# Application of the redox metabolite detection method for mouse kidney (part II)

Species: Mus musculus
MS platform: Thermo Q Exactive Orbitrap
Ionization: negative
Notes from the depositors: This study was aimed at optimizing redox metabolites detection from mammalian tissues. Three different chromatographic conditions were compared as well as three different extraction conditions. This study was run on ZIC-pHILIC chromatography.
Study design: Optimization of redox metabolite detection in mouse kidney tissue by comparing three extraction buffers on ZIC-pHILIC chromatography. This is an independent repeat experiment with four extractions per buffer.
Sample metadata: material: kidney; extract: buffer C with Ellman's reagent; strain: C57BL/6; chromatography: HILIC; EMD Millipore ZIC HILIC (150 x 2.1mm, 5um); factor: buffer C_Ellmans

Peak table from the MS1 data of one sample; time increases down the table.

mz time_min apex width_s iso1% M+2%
94.993 0.13 1.1e5 76 - -
143.108 0.18 7.5e5 10 - -
96.977 0.20 2.6e5 13 - -
116.929 0.25 1.2e6 6 - -
100.986 0.25 9.2e5 7 - -
143.108 0.43 7.3e5 4 - -
143.108 0.50 7.2e5 6 - -
100.986 0.53 1.1e6 24 - -
135.971 0.53 7.1e5 12 3 -
143.108 0.60 7.5e5 4 - -
166.054 0.73 5.1e5 12 5 -
135.971 0.78 7.2e5 12 - -
100.986 0.83 1.0e6 16 - -
166.054 0.85 4.2e5 6 - -
166.054 0.98 4.6e5 6 - -
135.971 1.05 7.6e5 11 - -
116.928 1.08 5.1e5 9 - -
96.977 1.10 2.8e5 31 - -
95.980 1.13 4.1e5 63 - -
76.970 1.15 5.4e5 45 - -
166.054 1.15 5.3e5 8 - -
320.896 1.15 1.3e5 81 - -
143.108 1.18 7.4e5 14 - -
89.024 1.18 2.2e5 54 - -
135.971 1.30 7.4e5 18 - -
95.980 1.30 4.2e5 13 - -
114.936 1.30 1.4e5 7 - -
143.108 1.35 8.0e5 16 - -
100.986 1.40 1.1e6 9 - -
76.970 1.40 5.7e5 11 - -
129.019 1.43 1.1e5 67 - -
114.936 1.45 1.3e5 6 - -
166.054 1.48 6.4e5 10 - -
172.958 1.48 5.7e5 97 - -
76.970 1.48 5.6e5 6 - -
122.968 1.48 3.4e5 19 - -
232.925 1.48 1.6e5 3 - -
154.947 1.48 1.1e5 43 - -
116.929 1.55 3.4e5 12 - -
123.902 1.55 1.1e5 99 - -
100.986 1.58 1.1e6 129 - -
105.936 1.60 1.8e5 100 - -
135.971 1.63 7.3e5 12 - -
116.960 1.63 6.7e5 13 - -
86.000 1.65 1.1e5 31 - -
462.257 1.73 6.6e5 6 61 -
485.249 1.73 3.2e5 7 50 -
486.256 1.73 2.3e5 6 55 -
475.264 1.73 2.1e5 6 37 -
416.761 1.73 2.0e5 7 70 -
403.753 1.73 1.0e5 6 29 -
461.249 1.75 8.8e5 6 55 -
465.305 1.75 8.4e5 6 26 -
474.257 1.75 1.4e5 6 - -
885.555 1.75 1.3e6 9 51 19
782.502 1.75 1.2e6 9 46 -
819.521 1.75 9.6e5 9 49 19
834.532 1.75 9.0e5 9 53 24
404.761 1.75 7.0e5 7 58 -
806.502 1.75 6.8e5 7 44 -
841.509 1.75 6.6e5 7 61 -
773.538 1.75 6.5e5 10 51 -
776.504 1.75 6.4e5 7 39 16
745.506 1.75 5.7e5 9 - -
881.523 1.75 5.2e5 7 - -
473.310 1.75 5.1e5 7 33 -
857.523 1.75 4.7e5 6 59 30
769.507 1.75 4.7e5 6 - -
771.523 1.75 4.6e5 9 - -
770.516 1.75 4.3e5 10 - -
909.553 1.75 4.1e5 7 - -
793.507 1.75 4.0e5 7 63 -
390.745 1.75 3.9e5 6 26 -
808.516 1.75 3.9e5 9 50 -
462.233 1.75 3.6e5 5 - -
883.537 1.75 2.9e5 7 - -
839.492 1.75 2.9e5 7 - -
421.227 1.75 2.5e5 10 - -
585.436 1.75 2.5e5 6 39 -
489.278 1.75 1.6e5 6 39 -
832.516 1.75 1.3e5 6 - -
473.283 1.75 1.3e5 6 - -
815.490 1.75 1.3e5 6 - -
403.232 1.75 1.2e5 4 - -
96.169 1.75 1.2e5 6 - -
457.278 1.75 1.0e5 7 - -
445.278 1.75 9.5e4 4 - -
403.247 1.75 9.4e4 4 - -
389.216 1.75 9.4e4 7 - -
321.211 1.77 5.0e5 7 - -
436.217 1.77 4.4e5 10 34 -
337.206 1.78 5.3e5 10 - -
788.527 1.78 5.2e5 16 - -
627.502 1.78 3.2e5 6 46 8
307.195 1.78 2.8e5 7 - -
432.279 1.78 2.6e5 8 - -
114.936 1.78 1.7e5 10 - -
475.766 1.78 1.7e5 6 - -
463.766 1.78 1.4e5 3 - -
442.256 1.78 1.2e5 6 - -
83.059 1.78 1.1e5 6 - -
617.361 1.78 1.0e5 7 - -
390.269 1.78 1.0e5 3 - -
697.295 1.80 1.0e5 6 - -
397.227 1.80 8.2e5 11 26 -
381.232 1.80 4.1e5 10 20 -
763.516 1.80 3.6e5 12 - -
425.258 1.80 2.9e5 10 - -
298.156 1.80 2.7e5 4 - -
460.217 1.80 2.7e5 6 - -
402.746 1.80 2.0e5 8 - -
300.263 1.80 1.9e5 4 - -
411.243 1.80 1.5e5 4 - -
469.284 1.80 1.4e5 6 - -
665.405 1.80 1.2e5 7 - -
327.290 1.80 1.2e5 4 - -
410.238 1.80 1.2e5 4 - -
410.013 1.80 9.6e4 3 - -
441.253 1.82 4.6e5 12 - -
295.175 1.82 3.6e5 5 - -
311.296 1.82 2.8e5 13 - -
366.168 1.82 2.5e5 8 - -
330.252 1.82 1.2e6 9 15 -
269.248 1.82 1.1e6 13 - -
766.544 1.82 9.9e5 22 - -
824.548 1.82 6.1e5 16 54 -
746.515 1.82 5.8e5 16 - -
850.567 1.82 4.1e5 14 - -
485.279 1.82 3.7e5 8 - -
840.545 1.82 3.7e5 7 - -
877.585 1.82 3.5e5 6 - -
790.540 1.82 3.4e5 19 - -
323.190 1.82 3.1e5 10 - -
529.305 1.82 2.6e5 6 - -
96.397 1.82 1.9e5 7 - -
386.237 1.82 1.6e5 10 - -
357.280 1.82 1.6e5 9 - -
738.511 1.85 1.2e6 17 - -
331.264 1.85 1.0e6 9 25 -
762.513 1.85 1.0e6 16 - -
870.591 1.85 9.1e5 23 53 -
297.153 1.85 7.7e5 9 - -
878.597 1.85 7.1e5 13 - -
294.183 1.85 6.6e5 9 - -
894.590 1.85 6.0e5 19 54 -
890.560 1.85 6.0e5 14 - -
792.545 1.85 4.3e5 22 - -
325.218 1.85 4.2e5 4 - -
325.275 1.85 4.0e5 9 - -
410.001 1.85 3.6e5 8 - -
828.579 1.85 3.3e5 7 - -
130.931 1.85 2.7e5 9 - -
367.216 1.85 2.2e5 7 - -
456.185 1.85 2.1e5 10 - -
455.971 1.85 1.8e5 13 - -
555.274 1.87 1.0e6 9 28 -
310.177 1.87 3.7e5 9 - -
507.273 1.87 3.3e5 7 - -
354.204 1.87 3.0e5 10 - -
297.280 1.87 1.6e5 6 - -
764.528 1.87 1.1e6 17 70 -
794.560 1.87 9.6e5 57 57 -
267.233 1.87 8.2e5 9 - -
772.532 1.87 5.7e5 16 - -
892.574 1.87 5.5e5 16 - -
722.516 1.87 5.5e5 17 48 -
536.504 1.87 4.8e5 9 - -
362.237 1.87 3.9e5 7 - -
275.202 1.87 3.8e5 9 - -
313.078 1.87 3.7e5 7 - -
138.020 1.87 3.1e5 9 - -
376.123 1.87 2.9e5 10 - -
418.170 1.87 2.8e5 10 - -
886.558 1.87 2.8e5 9 - -
323.259 1.87 2.4e5 3 - -
402.138 1.87 2.3e5 6 - -
270.252 1.87 2.2e5 11 - -
94.734 1.87 2.1e5 13 - -
355.265 1.87 2.1e5 12 - -
531.273 1.87 1.9e5 7 - -
388.254 1.87 1.7e5 9 - -
344.154 1.89 3.8e5 8 - -
251.202 1.90 9.4e5 8 24 -
299.259 1.90 9.2e5 10 - -
454.968 1.90 8.8e5 10 - -
767.547 1.90 6.1e5 20 - -
846.592 1.90 5.4e5 29 - -
509.288 1.90 5.2e5 3 - -
739.515 1.90 4.8e5 19 - -
285.271 1.90 4.7e5 8 - -
876.581 1.90 4.2e5 16 - -
879.600 1.90 3.6e5 10 - -
96.287 1.90 3.0e5 10 - -
295.265 1.90 2.5e5 6 - -
426.987 1.90 2.5e5 9 - -
346.170 1.90 2.5e5 4 - -
257.990 1.90 2.4e5 14 - -
416.154 1.90 2.2e5 13 - -
260.992 1.90 1.9e5 4 - -
273.186 1.90 1.8e5 4 - -
